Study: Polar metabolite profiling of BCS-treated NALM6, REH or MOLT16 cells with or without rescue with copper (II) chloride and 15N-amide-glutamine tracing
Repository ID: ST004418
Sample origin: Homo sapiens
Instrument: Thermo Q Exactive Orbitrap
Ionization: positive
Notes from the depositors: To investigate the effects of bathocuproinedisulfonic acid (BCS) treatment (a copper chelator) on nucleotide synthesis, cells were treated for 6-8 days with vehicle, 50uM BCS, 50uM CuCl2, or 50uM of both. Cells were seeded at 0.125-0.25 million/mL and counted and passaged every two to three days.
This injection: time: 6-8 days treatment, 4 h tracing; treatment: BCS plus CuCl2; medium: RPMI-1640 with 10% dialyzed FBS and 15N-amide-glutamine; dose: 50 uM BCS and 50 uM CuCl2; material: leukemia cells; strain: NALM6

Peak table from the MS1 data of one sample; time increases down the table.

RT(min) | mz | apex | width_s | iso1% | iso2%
7.84 | 130.098 | 5.2e5 | 6 | - | -
7.84 | 127.087 | 5.2e5 | 9 | - | -
7.84 | 249.108 | 5.1e5 | 12 | - | -
7.84 | 152.082 | 5.0e5 | 15 | - | -
7.84 | 145.097 | 4.9e5 | 6 | - | -
7.84 | 115.087 | 4.8e5 | 7 | - | -
7.84 | 117.066 | 4.8e5 | 7 | - | -
7.84 | 193.109 | 4.7e5 | 13 | - | -
7.84 | 131.082 | 4.6e5 | 6 | - | -
7.84 | 99.055 | 4.6e5 | 6 | - | -
7.84 | 194.104 | 4.5e5 | 12 | - | -
7.84 | 181.109 | 4.3e5 | 10 | - | -
7.84 | 166.098 | 4.1e5 | 16 | - | -
7.84 | 231.097 | 4.0e5 | 15 | - | -
7.84 | 175.098 | 4.0e5 | 13 | - | -
7.84 | 114.066 | 3.9e5 | 6 | - | -
7.84 | 165.077 | 3.9e5 | 16 | - | -
7.84 | 141.077 | 3.9e5 | 12 | - | -
7.84 | 184.108 | 3.8e5 | 9 | - | -
7.84 | 128.082 | 3.8e5 | 15 | - | -
7.84 | 201.087 | 3.8e5 | 15 | - | -
7.84 | 143.082 | 3.7e5 | 22 | - | -
7.84 | 150.103 | 3.7e5 | 24 | - | -
7.84 | 168.113 | 3.7e5 | 13 | - | -
7.84 | 139.098 | 3.6e5 | 21 | - | -
7.84 | 165.114 | 3.6e5 | 25 | - | -
7.84 | 208.119 | 3.3e5 | 13 | - | -
7.84 | 142.098 | 3.3e5 | 24 | - | -
7.84 | 197.104 | 3.2e5 | 13 | - | -
7.84 | 209.103 | 3.2e5 | 10 | - | -
7.84 | 164.082 | 3.2e5 | 13 | - | -
7.84 | 190.109 | 3.2e5 | 22 | - | -
7.84 | 95.060 | 3.1e5 | 9 | - | -
7.84 | 144.113 | 3.1e5 | 6 | - | -
7.84 | 177.114 | 3.1e5 | 10 | - | -
7.84 | 161.092 | 3.0e5 | 18 | - | -
7.84 | 116.082 | 3.0e5 | 9 | - | -
7.84 | 89.071 | 2.9e5 | 37 | - | -
7.84 | 191.093 | 2.9e5 | 13 | - | -
7.84 | 182.093 | 2.6e5 | 13 | - | -
